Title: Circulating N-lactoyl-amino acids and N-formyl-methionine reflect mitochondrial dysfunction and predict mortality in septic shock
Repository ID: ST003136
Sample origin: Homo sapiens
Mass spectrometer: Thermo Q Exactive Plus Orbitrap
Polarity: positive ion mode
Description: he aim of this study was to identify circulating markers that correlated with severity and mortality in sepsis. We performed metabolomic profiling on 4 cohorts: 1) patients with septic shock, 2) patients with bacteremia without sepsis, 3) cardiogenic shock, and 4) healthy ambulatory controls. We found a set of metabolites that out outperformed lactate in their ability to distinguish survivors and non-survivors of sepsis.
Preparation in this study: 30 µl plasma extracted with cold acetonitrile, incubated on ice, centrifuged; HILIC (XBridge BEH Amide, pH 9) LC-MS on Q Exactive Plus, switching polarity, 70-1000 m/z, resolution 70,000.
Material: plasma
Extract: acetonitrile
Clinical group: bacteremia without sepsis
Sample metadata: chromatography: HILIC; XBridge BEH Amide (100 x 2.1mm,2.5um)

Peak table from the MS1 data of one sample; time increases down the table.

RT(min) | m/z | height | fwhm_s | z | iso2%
6.14 | 873.901 | 4.8e5 | 11 | - | -
6.14 | 292.976 | 4.4e5 | 11 | - | -
6.14 | 427.945 | 4.3e5 | 28 | - | -
6.14 | 269.045 | 3.5e5 | 21 | - | -
6.14 | 400.903 | 3.0e5 | 14 | - | -
6.14 | 308.990 | 2.8e5 | 17 | - | -
6.14 | 93.666 | 2.4e5 | 7 | - | -
6.14 | 833.402 | 2.4e5 | 9 | - | -
6.14 | 646.936 | 2.0e5 | 16 | - | -
6.14 | 787.960 | 1.7e5 | 7 | - | -
6.14 | 747.001 | 1.7e5 | 8 | - | -
6.16 | 826.481 | 1.1e6 | 8 | - | -
6.16 | 931.943 | 8.4e5 | 17 | 2 | -
6.16 | 809.440 | 6.7e5 | 13 | 2 | -
6.16 | 78.106 | 5.9e5 | 6 | - | -
6.16 | 768.439 | 4.9e5 | 16 | 2 | -
6.16 | 555.000 | 3.6e5 | 13 | - | -
6.16 | 524.952 | 2.7e5 | 13 | - | -
6.16 | 82.662 | 1.6e5 | 7 | - | -
6.16 | 128.750 | 1.4e5 | 6 | - | -
6.18 | 849.940 | 1.2e6 | 22 | - | -
6.18 | 518.966 | 1.1e6 | 29 | - | -
6.18 | 105.028 | 7.8e5 | 9 | - | -
6.18 | 187.007 | 6.9e5 | 14 | - | -
6.18 | 269.145 | 6.7e5 | 7 | - | -
6.18 | 742.967 | 5.9e5 | 17 | - | -
6.18 | 896.502 | 5.8e5 | 8 | - | -
6.18 | 517.990 | 5.5e5 | 33 | - | -
6.18 | 251.983 | 5.0e5 | 33 | - | -
6.18 | 950.961 | 4.9e5 | 14 | - | -
6.18 | 984.925 | 4.7e5 | 16 | - | -
6.18 | 187.080 | 4.4e5 | 11 | - | -
6.18 | 123.003 | 2.9e5 | 7 | - | -
6.18 | 96.329 | 2.6e5 | 11 | - | -
6.18 | 669.960 | 2.1e5 | 10 | - | -
6.18 | 228.984 | 1.8e5 | 10 | - | -
6.18 | 73.551 | 1.8e5 | 8 | - | -
6.18 | 80.769 | 1.8e5 | 13 | - | -
6.18 | 554.942 | 1.7e5 | 8 | - | -
6.20 | 75.444 | 1.1e6 | 5 | - | -
6.20 | 756.459 | 8.1e5 | 22 | 2 | -
6.20 | 645.936 | 8.1e5 | 17 | - | -
6.20 | 814.500 | 8.0e5 | 8 | - | -
6.20 | 937.002 | 7.1e5 | 8 | 2 | -
6.20 | 978.002 | 5.6e5 | 8 | - | -
6.20 | 604.433 | 5.4e5 | 22 | - | -
6.20 | 87.218 | 4.7e5 | 9 | - | -
6.20 | 884.522 | 4.0e5 | 8 | - | -
6.20 | 973.446 | 3.6e5 | 9 | 2 | -
6.20 | 556.008 | 3.4e5 | 8 | - | -
6.20 | 253.974 | 2.5e5 | 14 | - | -
6.20 | 682.020 | 2.3e5 | 7 | - | -
6.20 | 459.948 | 2.0e5 | 20 | - | -
6.20 | 75.556 | 1.9e5 | 7 | - | -
6.20 | 199.990 | 1.8e5 | 14 | - | -
6.22 | 773.498 | 1.1e6 | 8 | - | -
6.22 | 960.964 | 1.1e6 | 9 | 1 | -
6.22 | 896.003 | 1.1e6 | 7 | - | -
6.22 | 87.977 | 9.6e5 | 36 | - | -
6.22 | 510.449 | 9.4e5 | 20 | - | -
6.22 | 867.482 | 9.3e5 | 8 | 2 | -
6.22 | 84.556 | 6.5e5 | 9 | - | -
6.22 | 646.912 | 6.0e5 | 22 | - | -
6.22 | 457.467 | 4.7e5 | 8 | - | -
6.22 | 966.023 | 4.7e5 | 6 | - | -
6.22 | 761.518 | 4.6e5 | 9 | - | -
6.22 | 93.667 | 3.9e5 | 5 | - | -
6.22 | 434.984 | 3.8e5 | 28 | - | -
6.22 | 868.957 | 3.7e5 | 14 | - | -
6.22 | 178.009 | 2.9e5 | 16 | - | -
6.22 | 474.000 | 2.9e5 | 32 | - | -
6.22 | 925.522 | 2.9e5 | 6 | - | -
6.22 | 745.623 | 2.6e5 | 32 | - | -
6.22 | 616.978 | 2.6e5 | 5 | - | -
6.22 | 72.220 | 2.5e5 | 8 | - | -
6.22 | 534.975 | 2.4e5 | 7 | - | -
6.22 | 606.956 | 1.9e5 | 5 | - | -
6.24 | 674.455 | 1.2e6 | 16 | - | -
6.24 | 551.451 | 1.0e6 | 16 | - | -
6.24 | 660.964 | 1.0e6 | 17 | - | -
6.24 | 786.954 | 1.0e6 | 13 | - | -
6.24 | 228.022 | 1.0e6 | 34 | - | -
6.24 | 592.452 | 1.0e6 | 13 | 2 | -
6.24 | 679.515 | 7.3e5 | 7 | - | -
6.24 | 686.436 | 6.9e5 | 17 | - | -
6.24 | 727.437 | 6.6e5 | 17 | - | -
6.24 | 879.463 | 6.5e5 | 10 | - | -
6.24 | 843.521 | 5.6e5 | 5 | - | -
6.24 | 226.976 | 4.3e5 | 26 | - | -
6.24 | 674.956 | 4.0e5 | 14 | - | -
6.24 | 657.415 | 3.6e5 | 15 | - | -
6.24 | 541.951 | 3.5e5 | 16 | - | -
6.24 | 518.015 | 3.4e5 | 13 | - | -
6.24 | 694.986 | 3.3e5 | 8 | - | -
6.24 | 978.507 | 3.0e5 | 7 | - | -
6.24 | 108.249 | 2.9e5 | 14 | - | -
6.24 | 597.513 | 2.7e5 | 7 | - | -
6.24 | 469.949 | 2.7e5 | 7 | - | -
6.24 | 944.424 | 2.5e5 | 21 | - | -
6.24 | 87.749 | 2.4e5 | 32 | - | -
6.24 | 360.946 | 2.3e5 | 25 | - | -
6.24 | 252.953 | 2.0e5 | 5 | - | -
6.24 | 918.274 | 2.0e5 | 13 | - | -
6.24 | 146.926 | 1.2e5 | 7 | - | -
6.26 | 228.992 | 8.1e5 | 34 | - | -
6.26 | 645.434 | 7.5e5 | 16 | - | -
6.26 | 602.922 | 5.5e5 | 21 | - | -
6.26 | 542.927 | 5.0e5 | 28 | - | -
6.26 | 624.930 | 4.9e5 | 26 | - | -
6.26 | 706.932 | 4.8e5 | 13 | - | -
6.26 | 481.930 | 4.6e5 | 18 | - | -
6.26 | 522.430 | 3.7e5 | 18 | - | -
6.26 | 105.042 | 3.1e5 | 8 | - | -
6.26 | 788.934 | 2.6e5 | 21 | - | -
6.26 | 766.927 | 2.6e5 | 15 | - | -
6.28 | 504.888 | 1.1e6 | 3 | - | -
6.28 | 438.916 | 9.7e5 | 18 | - | -
6.28 | 422.884 | 8.0e5 | 7 | - | -
6.28 | 356.913 | 6.2e5 | 7 | - | -
6.28 | 482.906 | 4.7e5 | 7 | - | -
6.28 | 378.921 | 4.1e5 | 21 | - | -
6.28 | 106.971 | 3.3e5 | 32 | - | -
6.29 | 192.074 | 9.6e5 | 12 | - | -
6.29 | 340.882 | 6.8e5 | 3 | - | -
6.29 | 140.068 | 6.2e5 | 6 | - | -
6.29 | 370.999 | 2.0e5 | 8 | - | -
6.29 | 380.900 | 2.0e5 | 6 | - | -
6.31 | 264.119 | 7.3e5 | 8 | - | -
6.31 | 486.977 | 5.4e5 | 7 | 1 | -
6.31 | 173.129 | 3.5e5 | 8 | - | -
6.31 | 503.009 | 3.1e5 | 6 | 1 | -
6.31 | 548.978 | 1.8e5 | 8 | - | -
6.31 | 570.959 | 1.8e5 | 8 | - | -
6.31 | 526.970 | 1.6e5 | 7 | - | -
6.31 | 209.073 | 1.3e5 | 7 | - | -
6.33 | 695.073 | 1.1e6 | 5 | 1 | 50
6.33 | 176.103 | 9.6e5 | 6 | - | -
6.33 | 464.996 | 9.4e5 | 6 | 1 | 13
6.33 | 717.055 | 8.4e5 | 6 | 1 | 31
6.33 | 463.016 | 7.2e5 | 6 | 1 | 16
6.33 | 239.064 | 6.3e5 | 4 | - | -
6.33 | 155.043 | 6.3e5 | 6 | - | -
6.33 | 441.034 | 5.6e5 | 6 | 1 | -
6.33 | 739.037 | 4.9e5 | 5 | 1 | 34
6.33 | 148.060 | 4.8e5 | 7 | - | -
6.33 | 151.048 | 4.2e5 | 6 | - | -
6.33 | 189.087 | 3.0e5 | 5 | - | -
6.33 | 353.023 | 2.9e5 | 6 | - | -
6.33 | 86.096 | 2.5e5 | 73 | - | -
6.33 | 227.064 | 2.4e5 | 5 | - | -
6.33 | 375.005 | 2.3e5 | 5 | - | -
6.33 | 288.119 | 2.3e5 | 7 | - | -
6.33 | 152.032 | 2.0e5 | 6 | - | -
6.33 | 396.987 | 1.8e5 | 5 | - | -
6.33 | 261.145 | 1.8e5 | 4 | - | -
6.33 | 78.765 | 1.5e5 | 5 | - | -
6.33 | 289.072 | 1.5e5 | 6 | - | -
6.33 | 251.100 | 1.5e5 | 14 | - | -
6.33 | 136.022 | 1.4e5 | 23 | - | -
6.33 | 133.061 | 1.3e5 | 22 | - | -
6.33 | 259.061 | 1.2e5 | 5 | - | -
6.33 | 288.087 | 1.1e5 | 13 | - | -
6.33 | 231.066 | 1.1e5 | 5 | - | -
6.33 | 214.032 | 8.7e4 | 5 | - | -
6.33 | 171.090 | 8.5e4 | 14 | - | -
6.33 | 142.035 | 7.9e4 | 5 | - | -
6.33 | 546.998 | 7.6e4 | 6 | - | -
6.33 | 247.004 | 6.3e4 | 6 | - | -
6.33 | 271.077 | 6.2e4 | 6 | - | -
6.33 | 109.076 | 6.0e4 | 21 | - | -
6.33 | 696.989 | 5.9e4 | 5 | - | -
6.33 | 329.083 | 5.7e4 | 5 | - | -
6.33 | 335.125 | 5.3e4 | 12 | - | -
6.33 | 98.060 | 5.2e4 | 23 | - | -
6.35 | 84.044 | 6.8e5 | 16 | - | -
6.35 | 159.076 | 6.1e5 | 7 | - | -
6.35 | 165.051 | 3.7e5 | 8 | - | -
6.35 | 159.113 | 3.1e5 | 8 | - | -
6.35 | 346.009 | 3.0e5 | 7 | - | -
6.35 | 109.060 | 2.1e5 | 23 | - | -
6.35 | 120.066 | 2.1e5 | 7 | - | -
6.35 | 187.071 | 2.0e5 | 5 | - | -
6.35 | 185.032 | 1.9e5 | 7 | - | -
6.35 | 271.090 | 1.6e5 | 5 | - | -
6.35 | 263.056 | 1.6e5 | 6 | - | -
6.35 | 285.069 | 1.5e5 | 5 | - | -
6.35 | 367.991 | 1.5e5 | 6 | - | -
6.35 | 217.082 | 1.3e5 | 7 | - | -
6.35 | 261.077 | 1.3e5 | 6 | - | -
6.35 | 330.098 | 8.7e4 | 7 | - | -
6.35 | 334.137 | 5.6e4 | 12 | - | -
6.35 | 124.024 | 4.9e4 | 6 | - | -
6.35 | 72.044 | 4.7e4 | 21 | - | -
6.37 | 469.089 | 3.2e5 | 6 | - | -
6.37 | 381.079 | 3.0e5 | 7 | - | -
6.37 | 367.121 | 2.5e5 | 7 | - | -
6.37 | 144.985 | 2.4e5 | 11 | - | -
6.37 | 379.150 | 2.4e5 | 5 | - | -
6.37 | 392.116 | 2.3e5 | 11 | - | -
6.37 | 157.074 | 2.2e5 | 13 | - | -
